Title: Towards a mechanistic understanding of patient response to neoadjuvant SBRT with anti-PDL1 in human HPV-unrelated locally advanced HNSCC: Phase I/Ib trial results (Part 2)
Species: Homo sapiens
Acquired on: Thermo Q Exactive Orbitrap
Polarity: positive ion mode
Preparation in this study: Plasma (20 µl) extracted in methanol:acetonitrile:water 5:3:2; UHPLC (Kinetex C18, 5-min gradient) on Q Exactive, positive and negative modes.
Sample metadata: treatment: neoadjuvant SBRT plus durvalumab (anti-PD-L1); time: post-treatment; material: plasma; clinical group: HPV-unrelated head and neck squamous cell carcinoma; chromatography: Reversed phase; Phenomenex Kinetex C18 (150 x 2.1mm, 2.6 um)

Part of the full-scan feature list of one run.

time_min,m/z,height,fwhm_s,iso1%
3.65,111.522,5.8e3,3,-
3.65,98.961,1.7e3,5,-
3.66,136.087,1.7e4,3,-
3.66,175.098,7.4e3,7,-
3.66,135.067,6.7e3,6,-
3.66,148.087,6.2e3,5,-
3.66,200.093,5.5e3,8,-
3.66,195.993,2.1e3,6,-
3.66,151.074,2.0e3,8,-
3.66,141.066,1.9e3,10,-
3.66,818.602,1.6e3,3,-
3.66,217.979,5.6e3,9,-
3.66,770.062,1.9e3,9,-
3.66,125.084,1.8e3,6,-
3.66,788.556,1.8e3,6,-
3.66,768.075,1.4e3,5,-
3.68,81.045,1.3e5,2,4
3.68,140.082,6.6e4,2,-
3.68,99.055,3.1e4,3,-
3.68,71.060,1.5e4,3,-
3.68,84.044,1.4e4,12,-
3.68,98.071,1.4e4,3,-
3.68,110.071,9.0e3,2,-
3.68,100.039,6.6e3,4,-
3.68,85.076,6.5e3,4,-
3.68,87.092,4.1e3,2,-
3.68,130.095,3.3e3,10,-
3.68,771.068,3.1e3,3,-
3.69,106.001,4.8e3,7,-
3.69,790.536,2.7e3,8,-
3.69,151.123,2.5e3,4,-
3.69,763.595,2.3e3,13,-
3.69,748.526,2.2e3,10,-
3.69,948.463,1.8e3,5,-
3.70,793.557,3.4e3,16,-
3.71,784.077,1.8e3,11,-
3.72,866.538,5.9e3,5,59
3.72,359.240,5.6e3,8,-
3.72,864.524,5.0e3,6,-
3.72,164.998,3.7e3,7,-
3.72,781.053,3.2e3,6,-
3.72,137.107,2.8e3,7,-
3.72,773.529,2.6e3,7,-
3.72,636.758,2.5e3,3,-
3.72,74.096,2.4e5,6,5
3.72,121.974,1.4e5,6,2
3.72,138.906,3.2e4,3,-
3.72,585.270,2.9e4,3,42
3.72,196.865,1.8e4,3,-
3.72,198.862,1.3e4,4,-
3.72,179.933,1.1e4,6,-
3.72,629.234,1.0e4,3,-
3.72,181.930,9.4e3,5,-
3.72,163.001,9.1e3,6,-
3.72,308.816,6.9e3,3,-
3.72,256.820,6.8e3,4,-
3.72,254.823,6.3e3,4,-
3.72,240.121,5.5e3,14,-
3.72,90.091,5.0e3,3,-
3.72,248.056,4.9e3,4,-
3.72,264.852,4.9e3,2,-
3.72,200.859,4.7e3,4,-
3.72,896.468,4.2e3,4,59
3.72,171.943,3.6e3,4,-
3.72,163.907,3.4e3,3,-
3.72,314.779,3.2e3,3,-
3.72,120.102,2.8e3,7,-
3.72,283.839,1.8e3,3,-
3.73,80.948,3.3e5,6,-
3.73,102.128,2.8e5,3,6
3.73,90.977,2.4e5,3,-
3.73,103.955,2.2e5,4,2
3.73,89.068,1.5e5,8,4
3.73,132.003,1.1e5,3,3
3.73,82.945,1.0e5,6,-
3.73,158.964,9.7e4,3,2
3.73,69.045,9.3e4,3,3
3.73,216.923,8.8e4,3,-
3.73,153.139,8.2e4,3,9
3.73,226.951,8.1e4,3,-
3.73,247.166,5.9e4,3,10
3.73,96.922,4.1e4,3,-
3.73,150.128,4.0e4,3,12
3.73,107.967,3.9e4,3,-
3.73,86.096,3.7e4,3,-
3.73,203.933,3.0e4,4,-
3.73,218.920,2.7e4,2,-
3.73,148.993,2.6e4,3,-
3.73,148.935,2.6e4,3,-
3.73,162.907,2.4e4,4,-
3.73,206.894,2.2e4,3,-
3.73,122.096,2.1e4,3,9
3.73,121.966,2.1e4,3,-
3.73,147.977,2.1e4,4,-
3.73,236.998,1.8e4,7,-
3.73,838.509,1.8e4,7,54
3.73,140.904,1.8e4,5,-
3.73,185.115,1.5e4,5,-
3.73,231.928,1.4e4,5,-
3.73,158.998,1.3e4,4,-
3.73,208.891,1.3e4,3,-
3.73,194.118,1.3e4,3,-
3.73,242.925,1.3e4,3,-
3.73,184.889,1.2e4,3,-
3.73,136.112,1.2e4,3,-
3.73,118.123,1.1e4,3,-
3.73,165.925,1.1e4,3,-
3.73,88.068,1.1e4,7,-
3.73,306.819,1.0e4,3,-
3.73,294.939,9.6e3,3,-
3.73,130.159,9.6e3,5,-
3.73,262.180,9.2e3,3,-
3.73,190.902,8.7e3,5,-
3.73,123.964,8.5e3,3,-
3.73,274.881,7.9e3,3,-
3.73,243.941,7.7e3,2,-
3.73,150.932,7.6e3,4,-
3.73,199.990,7.4e3,4,-
3.73,165.113,7.4e3,5,-
3.73,258.980,6.6e3,5,-
3.73,111.092,6.5e3,6,-
3.73,220.865,6.4e3,3,-
3.73,176.143,6.1e3,8,-
3.73,362.926,6.1e3,2,-
3.73,174.938,5.6e3,2,-
3.73,354.285,5.4e3,7,-
3.73,278.824,5.3e3,3,-
3.73,850.552,5.3e3,3,43
3.73,137.948,5.1e3,4,-
3.73,250.177,5.0e3,6,-
3.73,242.847,4.9e3,3,-
3.73,116.143,4.9e3,3,-
3.73,234.893,4.8e3,2,-
3.73,276.878,4.8e3,2,-
3.73,141.102,4.8e3,6,-
3.73,849.542,4.7e3,4,-
3.73,112.896,4.7e3,2,-
3.73,230.894,4.5e3,2,-
3.73,160.996,4.5e3,3,-
3.73,192.138,4.5e3,3,-
3.73,233.913,4.5e3,3,-
3.73,222.868,4.4e3,2,-
3.73,258.889,4.4e3,3,-
3.73,148.112,4.3e3,3,-
3.73,116.082,4.3e3,4,-
3.73,568.337,4.3e3,12,-
3.73,778.535,4.3e3,8,-
3.73,223.884,4.2e3,4,-
3.73,135.003,4.1e3,4,-
3.73,122.924,4.1e3,4,-
3.73,874.553,4.1e3,5,-
3.73,342.868,3.9e3,3,-
3.73,123.941,3.8e3,5,-
3.73,174.128,3.8e3,3,-
3.73,266.849,3.7e3,2,-
3.73,171.186,3.4e3,2,-
3.73,252.876,3.3e3,2,-
3.73,783.515,3.3e3,6,-
3.73,210.888,3.2e3,3,-
3.73,138.103,3.2e3,3,-
3.73,794.061,3.1e3,5,-
3.73,225.915,3.0e3,3,-
3.73,261.892,3.0e3,4,-
3.73,248.860,2.9e3,3,-
3.73,167.923,2.8e3,4,-
3.73,876.568,2.8e3,4,-
3.73,154.880,2.6e3,4,-
3.73,443.334,2.6e3,5,-
3.73,129.102,2.6e3,4,-
3.73,684.202,2.3e3,4,-
3.73,78.031,2.1e3,7,-
3.73,318.845,2.0e3,3,-
3.73,164.143,1.9e3,11,-
3.73,215.125,1.9e3,6,-
3.73,222.863,1.8e3,3,-
3.73,234.040,1.7e3,4,-
3.74,230.248,4.9e4,2,16
3.74,194.154,1.6e4,3,-
3.74,232.896,1.3e4,3,-
3.74,98.919,1.1e4,3,-
3.74,184.170,9.0e3,2,-
3.74,106.039,8.0e3,6,-
3.74,79.990,7.2e3,5,-
3.74,65.019,6.2e3,6,-
3.74,128.143,6.0e3,3,-
3.74,108.081,5.8e3,3,-
3.74,227.154,5.3e3,3,-
3.74,204.933,4.3e3,4,-
3.74,123.092,3.6e3,33,-
3.74,178.881,3.6e3,2,-
3.74,182.154,3.5e3,2,-
3.74,184.133,3.1e3,3,-
3.74,820.582,2.5e3,5,-
3.74,375.214,2.2e3,4,-
3.74,906.496,2.2e3,6,-
3.74,130.097,1.9e3,6,-
3.75,304.300,3.8e4,3,22
3.75,173.201,1.4e4,3,-
3.75,94.065,6.7e3,3,-
3.75,240.232,6.6e3,2,-
3.75,226.216,5.2e3,3,-
3.75,139.050,2.7e3,5,-
3.76,780.551,2.0e5,6,47
3.76,145.170,1.1e5,2,-
3.76,100.112,6.5e4,2,-
3.76,140.068,3.9e4,2,-
3.76,518.321,3.6e4,2,-
3.76,725.556,3.4e4,6,45
3.76,332.331,2.8e4,2,-
3.76,832.582,2.7e4,6,49
3.76,284.331,2.4e4,2,-
3.76,796.525,1.8e4,4,-
3.76,828.551,1.6e4,3,-
3.76,804.551,1.5e4,6,-
3.76,756.553,1.4e4,2,50
3.76,125.082,1.2e4,2,-
3.76,830.566,1.1e4,6,-
3.76,835.601,7.8e3,4,-
3.76,750.543,7.1e3,11,-
3.76,768.552,6.7e3,3,-
3.76,542.321,6.4e3,15,-
3.76,835.665,5.9e3,6,-
3.76,716.522,5.1e3,3,-
3.76,504.305,4.9e3,4,-
3.77,192.062,7.5e4,2,-
3.78,315.929,7.2e4,1,-
3.78,94.545,4.0e5,2,-
3.78,95.044,3.7e5,4,-
3.78,164.067,3.7e5,5,-
3.78,204.020,3.0e5,3,-
3.78,94.547,1.8e5,5,-
3.78,343.923,1.5e5,3,-
3.78,114.558,1.4e5,3,-
3.78,399.264,4.3e4,1,-
3.80,341.923,1.8e5,5,-
3.80,104.008,1.8e5,7,-
3.80,104.030,1.7e5,5,-
3.80,116.517,1.6e5,4,-
3.80,731.605,1.5e5,3,-
3.80,186.000,1.5e5,4,-
3.80,407.748,1.4e5,2,-
3.80,701.558,1.4e5,4,-
3.80,106.952,1.1e5,2,-
3.80,546.354,1.1e5,3,-
3.80,331.675,1.0e5,3,-
3.81,183.985,1.4e5,2,-
3.81,400.764,3.4e5,3,69
3.81,142.987,3.3e5,7,-
3.81,149.953,3.2e5,8,-
3.81,520.339,3.1e5,4,-
3.81,137.998,3.1e5,5,-
3.81,225.972,2.9e5,3,-
3.81,118.028,2.8e5,6,-
3.81,167.986,2.5e5,5,-
3.81,288.641,2.4e5,3,-
3.81,420.763,2.0e5,4,-
3.81,103.011,2.0e5,4,-
3.81,243.002,1.9e5,10,-
3.81,343.286,1.8e5,5,-
3.81,482.323,1.8e5,3,-
3.81,121.958,1.8e5,5,-
3.81,104.955,1.8e5,4,-
3.81,310.663,1.7e5,4,-
3.81,331.006,1.6e5,6,-
3.81,813.681,1.5e5,3,-
3.81,150.988,1.4e5,9,-
3.81,336.909,1.3e5,3,-
3.81,151.996,1.2e5,9,-
3.81,124.041,1.2e5,5,-
3.81,330.877,1.1e5,2,-
3.81,125.956,1.0e5,2,-
3.81,130.958,9.5e4,2,-
3.81,70.991,9.3e4,2,-
3.82,101.071,4.0e5,11,-
3.82,133.993,3.8e5,16,-
3.82,142.984,3.0e5,11,-
3.82,100.956,2.8e5,4,-
3.82,810.600,2.6e5,5,-
3.82,154.967,2.3e5,5,-
3.82,143.959,2.3e5,11,-
3.82,95.003,2.2e5,3,-
3.82,134.530,2.1e5,5,-
3.82,297.146,1.9e5,5,-
3.82,311.661,1.8e5,3,-
3.82,186.943,1.8e5,6,-
3.82,151.950,1.7e5,4,-
3.82,287.633,1.6e5,3,-
3.82,108.523,1.5e5,5,-
3.82,146.989,1.4e5,5,-
3.82,153.948,1.4e5,5,-
3.82,141.951,1.3e5,3,-
3.82,203.022,4.0e5,3,-
3.82,69.993,2.9e5,9,-
3.82,211.010,2.8e5,5,-
3.82,782.569,2.3e5,4,59
3.82,806.569,1.9e5,4,80
3.82,343.787,1.4e5,1,-
3.82,184.018,1.3e5,6,-
3.82,108.524,1.2e5,3,-
3.82,129.524,1.1e5,9,-
3.82,119.514,1.0e5,4,-
3.82,87.509,9.7e4,3,-
3.83,166.988,4.4e5,6,-
3.83,182.022,4.2e5,7,-
3.83,82.065,4.2e5,24,-
3.83,133.033,3.8e5,7,-
3.83,212.986,3.6e5,18,-
3.83,407.755,3.6e5,3,-
3.83,97.991,3.3e5,12,-
3.83,419.755,3.2e5,3,-
3.83,182.962,3.2e5,6,-
3.83,188.978,3.1e5,9,-
3.83,221.994,2.8e5,6,-
3.83,70.492,2.5e5,8,-
3.83,354.932,2.5e5,6,-
3.83,145.981,2.4e5,9,-
3.83,196.993,2.3e5,12,-
3.83,204.011,2.1e5,5,-
3.83,161.995,2.1e5,5,-
3.83,311.162,1.9e5,3,-
3.83,122.964,1.9e5,5,-
3.83,173.030,1.9e5,13,-
3.83,432.763,1.8e5,2,-
3.83,125.964,1.8e5,6,-
3.83,378.242,1.7e5,2,-
3.83,326.880,1.7e5,5,-
3.83,180.044,1.7e5,6,-
3.83,418.747,1.6e5,5,-
3.83,369.351,1.6e5,4,-
3.83,96.515,1.6e5,7,-
3.83,132.056,1.6e5,13,-
3.83,179.991,1.5e5,10,-
3.83,478.329,1.4e5,4,-
3.83,137.964,1.4e5,10,-
3.83,73.532,1.3e5,6,-
3.83,193.999,1.3e5,9,-
3.83,328.878,1.1e5,4,-
3.83,124.087,4.4e5,8,-
3.83,310.162,4.1e5,4,-
3.83,224.987,3.7e5,6,-
3.83,178.949,3.5e5,9,-
3.83,132.032,3.2e5,5,-
3.83,131.021,2.7e5,4,-
3.83,92.503,2.6e5,5,-
3.83,142.991,2.3e5,5,-
3.83,118.527,1.9e5,7,-
3.83,95.060,1.5e5,11,-
3.83,94.005,1.5e5,3,-
3.83,202.010,1.3e5,3,-
3.83,102.066,1.3e5,6,-
3.83,133.930,1.1e5,10,-
3.83,88.112,1.1e5,11,-
3.83,189.489,9.1e4,3,-
3.84,120.025,3.7e5,3,-
3.84,81.045,2.6e5,17,-
3.84,408.247,1.6e5,5,-
3.84,142.967,1.2e5,7,-
3.84,187.007,1.0e5,6,-
3.84,105.963,9.0e4,5,-
3.84,131.023,2.0e5,5,-
3.84,112.516,1.9e5,7,-
3.84,137.038,1.3e5,5,-
3.84,121.023,1.0e5,9,-
3.85,102.128,3.2e5,8,-
3.85,113.518,2.3e5,5,-
3.85,210.016,1.1e5,7,-
3.85,349.007,1.5e5,7,-
3.85,70.991,1.2e5,4,-
3.85,123.049,6.7e4,3,-
3.86,209.018,2.1e5,6,-
3.86,108.517,9.8e4,6,-
3.86,323.884,1.1e5,3,-
3.86,92.037,9.6e4,5,-
3.87,79.498,2.2e5,13,-
3.87,72.937,1.9e5,5,-
3.87,141.951,8.2e4,1,-
3.87,198.007,7.5e4,3,-
3.87,239.117,7.0e4,2,-
3.88,285.908,3.8e5,8,-
3.88,140.011,8.9e4,18,-
3.89,158.992,4.2e5,15,-
3.89,325.937,1.6e5,10,-
3.90,313.907,8.8e4,2,-
3.91,280.915,4.3e5,5,-
3.91,241.883,3.9e5,4,-
3.91,202.973,2.5e5,5,-
3.91,203.971,2.0e5,8,-
3.91,311.856,1.8e5,7,-
3.91,194.096,1.6e5,4,-
3.91,286.906,1.6e5,6,-
3.91,159.986,1.6e5,14,-
3.91,217.985,1.5e5,8,-
3.91,114.518,1.3e5,3,-
3.91,153.138,1.2e5,9,-
3.91,270.886,9.9e4,5,-
3.91,303.883,1.4e5,3,-
3.91,181.025,1.0e5,3,-
3.92,131.035,2.4e5,3,-
3.92,300.826,9.2e4,2,-
3.92,334.912,6.7e4,4,-
